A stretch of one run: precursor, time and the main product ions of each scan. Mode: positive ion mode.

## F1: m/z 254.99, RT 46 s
idx,m/z (Th),Abund
1,196.790,100
2,237.028,29
3,225.858,22
4,195.139,16
5,226.790,12
6,194.131,11
7,233.148,5
8,80.887,5
9,219.055,4

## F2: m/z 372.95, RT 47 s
idx,m/z (Th),Abund
1,256.889,100
2,254.771,51
3,336.243,26
4,334.254,22
5,315.013,9
6,355.229,7
7,354.420,6
8,340.298,4
9,116.113,4

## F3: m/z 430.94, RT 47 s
idx,m/z (Th),Abund
1,373.080,100
2,314.761,42
3,413.341,33
4,370.959,23
5,312.725,22
6,374.375,21
7,412.265,21
8,363.309,21
9,196.817,18
10,403.380,15
11,359.240,13
12,342.063,13
13,198.958,12
14,188.150,12
15,369.227,12
16,200.241,11
17,402.334,8
18,372.079,8
19,359.856,8
20,394.375,8
21,341.165,7
22,360.983,6
23,343.196,6
24,345.312,5
25,256.900,5
26,160.103,5
27,311.003,5
28,387.148,4
29,331.235,4

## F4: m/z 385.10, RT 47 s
idx,m/z (Th),Abund
1,347.103,100
2,258.813,84
3,353.339,74
4,349.085,70
5,326.333,41
6,287.199,41
7,256.857,38
8,348.234,37
9,267.001,35
10,326.995,32
11,325.342,31
12,268.864,25
13,366.156,24
14,335.360,23
15,296.096,17
16,336.380,17
17,340.221,16
18,346.297,15
19,356.310,14
20,367.066,14
21,316.949,14
22,352.110,12
23,312.194,11
24,282.686,10
25,339.192,10
26,265.014,8
27,204.076,8
28,329.180,7
29,302.221,6
30,315.141,6
31,270.290,6
32,313.243,6
33,271.249,6
34,341.121,6
35,283.318,6
36,370.767,5

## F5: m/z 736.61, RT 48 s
idx,m/z (Th),Abund
1,677.249,100
2,678.247,91
3,676.055,55
4,707.361,43
5,456.376,32
6,474.504,29
7,717.569,24
8,620.241,19
9,615.561,18
10,699.148,14
11,618.372,14
12,498.548,12
13,619.288,12
14,660.529,11
15,480.587,9
16,708.401,9
17,700.141,9
18,617.462,9
19,691.062,8
20,560.515,8
21,510.508,8
22,473.856,7
23,661.435,7
24,655.060,6
25,703.374,6
26,616.592,6
27,678.983,6
28,475.557,6
29,657.421,6
30,697.264,5
31,718.547,5
32,479.417,5
33,236.184,5
34,622.567,5
35,561.492,5
36,437.333,4

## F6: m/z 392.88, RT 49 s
idx,m/z (Th),Abund
1,375.164,100
2,332.203,60
3,278.190,59
4,364.210,58
5,374.206,54
6,357.171,41
7,356.184,35
8,350.093,31
9,266.842,30
10,355.184,27
11,335.047,25
12,354.346,24
13,336.226,23
14,333.280,23
15,274.793,23
16,324.672,22
17,334.151,20
18,276.860,19
19,256.833,17
20,365.382,16
21,358.300,16
22,360.358,16
23,347.136,16
24,330.149,15
25,279.333,14
26,114.081,13
27,264.842,13
28,376.187,13
29,281.298,12
30,348.315,12
31,312.253,11
32,290.347,11
33,372.197,11
34,351.166,10
35,349.265,9
36,319.145,9

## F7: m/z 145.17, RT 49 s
idx,m/z (Th),Abund
1,116.912,100
2,126.914,67
3,99.111,50
4,89.095,33
5,84.955,24
6,112.931,20
7,128.058,15
8,83.937,13
9,135.956,9
10,98.126,9
11,85.940,9
12,57.974,9
13,101.896,8
14,108.985,7
15,114.997,7
16,103.126,6
17,99.991,5
18,59.049,5

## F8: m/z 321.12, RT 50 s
idx,m/z (Th),Abund
1,285.067,100
2,252.943,100
3,302.347,48
4,203.015,39
5,305.786,39
6,303.289,33
7,296.722,25
8,205.158,18
9,198.873,15
10,227.089,15
11,262.984,12
12,261.081,12
13,146.043,12
14,243.082,10
15,271.072,8
16,275.195,8
17,276.997,6
18,289.070,5
19,209.176,5
20,201.023,5
21,217.055,5
22,292.343,4
23,278.344,4

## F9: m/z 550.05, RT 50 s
idx,m/z (Th),Abund
1,493.478,100
2,492.260,84
3,433.037,75
4,513.153,56
5,386.311,51
6,505.506,46
7,531.304,39
8,491.287,35
9,296.211,35
10,309.138,32
11,295.158,29
12,463.332,28
13,511.057,25
14,293.138,22
15,506.501,21
16,431.278,19
17,279.305,17
18,434.094,17
19,435.264,16
20,421.319,16
21,432.256,15
22,534.364,15
23,532.268,14
24,521.345,14
25,365.254,14
26,507.285,13
27,503.314,12
28,351.232,12
29,514.214,12
30,323.122,11
31,340.172,11
32,449.313,11
33,519.497,10
34,311.241,9
35,387.345,9
36,368.368,9

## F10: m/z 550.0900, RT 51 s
idx,m/z (Th),Abund
1,493.319,100
2,492.205,84
3,433.217,68
4,293.227,51
5,513.201,43
6,505.382,41
7,309.081,38
8,434.333,36
9,279.089,32
10,531.316,29
11,491.206,24
12,534.200,24
13,494.410,23
14,432.151,22
15,511.289,22
16,506.320,22
17,532.336,21
18,296.187,19
19,514.216,19
20,489.162,19
21,431.089,18
22,519.248,18
23,463.276,17
24,375.055,16
25,295.173,16
26,435.404,14
27,507.226,13
28,407.318,12
29,521.290,12
30,352.153,12
31,311.308,10
32,325.816,9
33,420.946,9
34,421.811,7
35,503.264,7
36,512.156,7

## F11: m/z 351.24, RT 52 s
idx,m/z (Th),Abund
1,292.933,100
2,333.193,85
3,315.071,33
4,294.123,18
5,305.005,18
6,290.787,17
7,319.192,13
8,295.128,13
9,234.963,11
10,323.323,11
11,336.003,8
12,195.138,8
13,263.076,6
14,283.117,5
15,331.167,5
16,269.091,5
17,313.348,5
18,225.143,5
19,211.039,4

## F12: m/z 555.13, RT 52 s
idx,m/z (Th),Abund
1,536.299,100
2,537.414,40
3,494.463,32
4,523.412,24
5,505.541,21
6,518.306,17
7,436.881,16
8,497.038,16
9,511.340,15
10,516.434,15
11,495.374,13
12,527.332,12
13,434.782,12
14,510.407,11
15,438.928,11
16,496.402,10
17,524.482,9
18,308.221,9
19,486.481,8
20,321.120,8
21,438.303,8
22,517.361,7
23,526.371,6
24,319.382,6
25,509.273,5
26,506.467,5
27,436.176,5
28,399.164,4
29,427.323,4
30,493.422,4

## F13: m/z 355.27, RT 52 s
idx,m/z (Th),Abund
1,319.205,100
2,267.060,36
3,285.031,18
4,294.987,14
5,311.184,11
6,296.876,7
7,337.221,6
8,309.159,6

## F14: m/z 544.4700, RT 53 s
idx,m/z (Th),Abund
1,499.334,100
2,526.360,67
3,516.831,33
4,500.383,24
5,525.286,19
6,527.404,11
7,517.838,10
8,501.324,8
9,516.198,7
10,428.802,5
11,487.224,4
12,484.365,4

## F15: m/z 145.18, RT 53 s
idx,m/z (Th),Abund
1,116.985,100
2,126.906,48
3,99.059,47
4,84.971,18
5,88.995,14
6,86.096,11
7,127.939,10
8,57.948,9
9,102.998,8
10,83.950,7
11,105.038,7
12,115.083,6
13,101.976,6
14,112.942,5
15,117.897,4

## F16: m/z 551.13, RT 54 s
idx,m/z (Th),Abund
1,432.839,100
2,434.723,91
3,532.412,46
4,492.664,41
5,304.205,20
6,533.367,18
7,293.150,17
8,514.437,16
9,430.786,15
10,294.238,14
11,494.326,12
12,280.189,12
13,515.254,11
14,443.081,10
15,346.276,10
16,279.081,9
17,495.307,9
18,247.159,9
19,493.397,8
20,507.264,8
21,490.462,7
22,522.401,7
23,512.469,7
24,506.229,6
25,491.328,6
26,465.486,6
27,415.443,5
28,482.682,5
29,301.183,5
30,310.237,5
31,296.208,5
32,422.503,5
33,519.347,5
34,314.817,5
35,316.715,5
36,295.221,4

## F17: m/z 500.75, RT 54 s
idx,m/z (Th),Abund
1,464.374,100
2,443.161,44
3,482.290,26
4,469.253,22
5,444.291,21
6,442.189,17
7,483.356,14
8,457.403,13
9,384.006,11
10,439.227,10
11,456.466,10
12,384.891,9
13,199.157,9
14,382.822,8
15,486.411,8
16,472.404,8
17,465.272,7
18,441.018,7
19,471.240,7
20,485.259,5
21,455.541,5
22,428.422,5
23,468.276,4
24,439.952,4
25,248.166,4

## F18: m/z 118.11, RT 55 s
idx,m/z (Th),Abund
1,71.954,100
2,58.960,52
3,57.889,51
4,99.965,28
5,89.984,7
6,91.073,4

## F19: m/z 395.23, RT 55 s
idx,m/z (Th),Abund
1,359.147,100
2,362.977,62
3,377.222,35
4,351.130,11
5,278.897,11
6,290.255,9
7,327.197,8
8,268.939,8
9,376.138,7
10,357.244,6
11,311.367,6
12,336.659,6
13,267.006,6
14,337.336,5
15,276.975,5
16,323.073,4
17,258.869,4
18,349.310,4

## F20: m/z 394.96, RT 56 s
idx,m/z (Th),Abund
1,359.087,100
2,377.194,82
3,358.408,59
4,363.094,50
5,376.239,42
6,351.269,34
7,278.817,31
8,327.066,28
9,362.332,25
10,357.126,18
11,336.990,17
12,258.918,17
13,266.756,17
14,326.175,16
15,276.796,15
16,385.286,13
17,349.188,13
18,312.097,11
19,334.214,11
20,381.173,11
21,335.144,11
22,282.095,11
23,356.380,10
24,274.780,10
25,367.224,9
26,303.245,8
27,320.280,7
28,380.309,7
29,305.313,7
30,254.790,6
31,270.980,6
32,297.245,6
33,366.264,6
34,293.265,6
35,319.288,6
36,207.192,6

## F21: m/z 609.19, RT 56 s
idx,m/z (Th),Abund
1,492.875,100
2,550.902,59
3,490.669,50
4,590.378,38
5,578.455,37
6,573.215,36
7,591.471,27
8,572.312,19
9,549.367,19
10,463.391,18
11,579.267,17
12,548.672,15
13,565.435,15
14,563.279,13
15,570.289,13
16,533.130,12
17,496.478,12
18,560.488,12
19,488.697,10
20,564.274,10
21,562.296,9
22,432.939,9
23,587.991,9
24,495.341,8
25,492.140,8
26,545.322,7
27,550.137,7
28,324.742,7
29,374.682,6
30,491.447,6
31,477.488,6
32,580.248,6
33,528.598,6
34,478.339,6
35,543.256,6
36,395.225,5

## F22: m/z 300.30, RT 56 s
idx,m/z (Th),Abund
1,226.050,100
2,180.137,49
3,282.123,41
4,271.946,29
5,142.922,23
6,268.191,17
7,264.154,14
8,284.196,14
9,270.815,13
10,290.996,10
11,254.203,9
12,283.269,7
13,256.117,6
14,240.125,5
15,258.027,5
16,212.156,5
17,242.164,4

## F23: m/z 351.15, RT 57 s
idx,m/z (Th),Abund
1,292.883,100
2,333.181,75
3,306.913,18
4,323.279,18
5,290.904,17
6,233.054,15
7,294.095,14
8,315.159,14
9,332.275,13
10,234.825,13
11,305.324,12
12,211.119,9
13,334.207,8
14,277.232,7
15,313.105,7
16,195.044,6
17,288.101,6
18,141.046,5
19,283.141,5
20,308.242,5
21,318.751,5
22,281.303,5
23,166.103,5
24,263.203,5
25,326.248,5
26,236.990,5
27,265.047,4
28,204.164,4
29,336.388,4
30,341.683,4
31,246.929,4

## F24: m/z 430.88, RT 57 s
idx,m/z (Th),Abund
1,373.110,100
2,314.822,33
3,413.373,26
4,374.192,26
5,359.316,22
6,372.296,18
7,412.259,17
8,371.045,17
9,312.821,17
10,342.157,15
11,198.763,13
12,403.443,12
13,363.273,12
14,395.255,12
15,217.140,12
16,196.905,11
17,188.156,10
18,370.357,8
19,200.141,7
20,394.373,7
21,343.120,7
22,369.194,6
23,361.160,6
24,290.236,6
25,387.259,6
26,392.258,5
27,271.081,5
28,160.057,5
29,341.095,5
30,360.105,5
31,186.084,5
32,317.073,5
33,401.198,4

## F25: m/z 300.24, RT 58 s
idx,m/z (Th),Abund
1,226.063,100
2,180.042,50
3,142.905,27
4,282.189,23
5,268.010,16
6,290.829,14
7,242.211,10
8,272.246,9
9,186.867,8
10,212.084,7
11,256.283,6
12,254.144,5
13,240.023,5
14,222.225,5
15,263.925,4
16,276.973,4

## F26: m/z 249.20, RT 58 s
idx,m/z (Th),Abund
1,231.024,100
2,207.123,17
3,232.014,16
4,94.996,13
5,180.989,12
6,221.057,9
7,188.979,6
8,205.201,6
9,203.046,5
10,137.076,5
11,80.913,4

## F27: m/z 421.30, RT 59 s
idx,m/z (Th),Abund
1,321.162,100
2,385.275,98
3,347.159,80
4,402.993,79
5,363.099,78
6,259.188,67
7,392.963,57
8,341.294,44
9,377.171,42
10,305.009,42
11,309.198,37
12,361.043,33
13,383.089,28
14,293.082,28
15,393.782,26
16,349.316,25
17,319.267,25
18,375.118,22
19,302.878,21
20,404.174,20
21,384.253,18
22,391.197,17
23,353.096,14
24,327.311,14
25,339.215,13
26,336.367,12
27,202.975,11
28,364.115,10
29,146.951,9
30,351.205,9
31,366.391,9
32,257.219,9
33,310.293,8
34,376.328,8
35,265.187,7
36,301.312,7

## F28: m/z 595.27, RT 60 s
idx,m/z (Th),Abund
1,449.319,100
2,564.392,53
3,467.366,51
4,450.406,35
5,468.282,23
6,431.318,22
7,537.169,22
8,478.840,19
9,577.266,19
10,535.107,17
11,463.334,14
12,432.299,13
13,551.341,13
14,558.458,11
15,550.124,11
16,536.338,11
17,559.214,10
18,566.605,9
19,576.255,9
20,477.201,8
21,538.584,8
22,433.417,8
23,462.441,7
24,309.324,7
25,421.161,7
26,549.132,7
27,556.782,6
28,575.555,6
29,565.225,6
30,557.490,5
31,415.273,4
32,407.182,4

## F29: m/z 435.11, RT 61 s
idx,m/z (Th),Abund
1,377.096,100
2,398.992,68
3,417.255,61
4,375.045,55
5,316.846,40
6,376.265,32
7,318.925,30
8,416.297,27
9,420.159,27
10,421.281,24
11,396.892,17
12,291.057,16
13,198.935,16
14,407.375,16
15,419.057,14
16,390.322,11
17,363.287,10
18,200.869,9
19,391.173,9
20,412.432,8
21,398.049,8
22,237.108,8
23,362.429,7
24,406.136,7
25,355.229,7
26,425.727,7
27,378.197,6
28,228.126,6
29,427.341,6
30,258.781,6
31,379.102,5
32,402.224,5
33,374.187,5
34,408.305,5
35,391.807,5
36,405.351,5

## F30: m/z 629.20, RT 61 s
idx,m/z (Th),Abund
1,510.351,100
2,560.371,49
3,597.428,44
4,511.334,35
5,579.432,34
6,452.343,21
7,610.378,17
8,512.363,17
9,571.340,16
10,598.533,15
11,570.414,14
12,451.382,14
13,611.363,13
14,592.330,11
15,593.155,10
16,513.253,7
17,580.486,7
18,596.399,7
19,450.463,7
20,590.161,7
21,373.155,7
22,569.158,6
23,568.189,6
24,565.334,6
25,556.396,6
26,502.889,6
27,466.323,6
28,370.933,5
29,497.430,5
30,433.420,5
31,585.419,5
32,372.067,5
33,434.319,4
34,561.269,4

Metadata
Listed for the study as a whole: Pseudoalteromonas sp OT59, Penicillium citrinum
Mass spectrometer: LTQ FT
Study: Interaction between Pseudoalteromonas sp OT59 and Penicillium citrinum
MassIVE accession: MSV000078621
